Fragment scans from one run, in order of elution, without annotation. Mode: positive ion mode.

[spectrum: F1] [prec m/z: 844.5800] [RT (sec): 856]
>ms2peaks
626.2451  100, 826.6753  95, 644.3532  86, 759.3944  57, 808.4725  50, 786.3267  43, 784.4853  41, 460.2122  38, 806.8849  38, 798.4764  37
799.4391  35, 350.2397  33, 726.6042  28, 788.5530  28, 624.4263  28, 746.4316  25, 824.4731  24, 754.0853  24, 262.2253  24, 809.4471  23
307.2547  23, 758.0593  23

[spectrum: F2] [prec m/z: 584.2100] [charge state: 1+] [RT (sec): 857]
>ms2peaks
535.1282  100, 237.0660  17, 239.0587  13, 534.2618  11, 238.0574  7, 373.0981  4

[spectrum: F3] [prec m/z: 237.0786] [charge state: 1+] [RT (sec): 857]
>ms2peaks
104.0941  100, 219.1438  81, 179.1402  19, 163.0096  10, 218.1836  8, 191.1044  7, 171.0589  6, 167.0944  6, 172.1140  6, 201.1171  6
220.1615  5, 165.1911  5, 123.1562  5, 125.0930  4

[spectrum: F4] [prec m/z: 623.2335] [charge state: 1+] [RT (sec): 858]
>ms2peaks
563.3871  100, 615.1259  75, 565.2098  62, 567.3151  49, 493.3982  48, 605.4727  47, 367.1630  44, 547.3983  37, 535.3461  32, 533.3633  31
539.2247  30, 503.4224  26, 606.4797  25, 211.0755  25, 579.1556  22, 189.1388  22, 351.2261  21, 275.0962  21, 580.6000  21, 437.1277  20
449.1496  20, 405.0994  20

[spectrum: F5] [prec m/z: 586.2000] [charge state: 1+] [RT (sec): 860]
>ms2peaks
537.1237  100, 239.0527  15, 536.2891  13, 237.0467  8, 238.0572  6

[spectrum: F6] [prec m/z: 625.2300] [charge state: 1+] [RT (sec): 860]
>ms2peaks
387.1763  100, 331.1848  37, 607.1993  12, 493.3444  9, 283.0894  8, 223.2202  7, 396.6540  7, 568.4666  7, 527.0544  6, 327.2068  6
491.3609  5, 565.0451  5, 567.2789  4, 608.0094  4

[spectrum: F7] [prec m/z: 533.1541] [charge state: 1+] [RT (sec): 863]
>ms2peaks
237.0794  100, 311.0980  43, 225.0428  14, 163.0604  14, 221.0845  9, 207.0325  6, 341.0176  6, 241.0379  5, 223.0275  4

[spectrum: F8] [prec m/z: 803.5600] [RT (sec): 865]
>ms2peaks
219.1470  100, 786.4809  98, 220.1472  84, 221.1187  17, 785.4130  14, 730.4786  13, 784.5941  7, 204.2374  6, 203.1758  5

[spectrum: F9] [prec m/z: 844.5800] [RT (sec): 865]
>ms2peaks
827.3316  100, 759.2654  99, 760.0002  96, 800.7036  88, 788.4882  76, 501.3409  66, 582.3000  66, 626.2142  65, 606.1686  64, 633.3496  63
437.2727  62, 614.4221  59, 347.1457  55, 824.6189  55, 784.4570  52, 545.5164  52, 772.1235  51, 806.4388  50, 523.0932  50, 712.3203  49
608.1473  49, 641.4191  48

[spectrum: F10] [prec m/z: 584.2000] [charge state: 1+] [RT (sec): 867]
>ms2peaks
535.1100  100, 237.0735  16, 239.0355  11, 534.4114  9, 238.0670  7, 373.0719  4

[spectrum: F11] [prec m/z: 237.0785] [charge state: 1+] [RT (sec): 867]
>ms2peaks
219.1548  100, 104.1300  54, 179.0991  17, 177.1122  17, 145.1086  8, 163.1427  8, 138.1653  7, 180.1949  7, 123.0816  7, 193.1806  6
159.1356  5, 209.1566  5, 171.0630  5, 205.2304  4

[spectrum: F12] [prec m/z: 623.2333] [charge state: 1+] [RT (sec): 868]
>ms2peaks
577.0016  100, 313.2797  90, 563.4052  50, 605.0926  46, 614.5767  39, 171.2140  37, 155.0768  35, 605.9583  33, 367.3140  30, 549.3211  27
587.3804  27, 565.4863  24, 534.9893  23, 239.2892  21, 567.4058  20, 149.1624  19, 187.1349  18, 159.0613  18, 145.1007  18, 560.5853  17
547.3158  17, 245.1038  15

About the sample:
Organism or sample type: Homo sapiens
Acquired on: LTQ Velos ETD
Material: cerebrospinal fluid
Clinical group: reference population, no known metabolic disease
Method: LC-MS/MS lipidomics, positive mode
Study: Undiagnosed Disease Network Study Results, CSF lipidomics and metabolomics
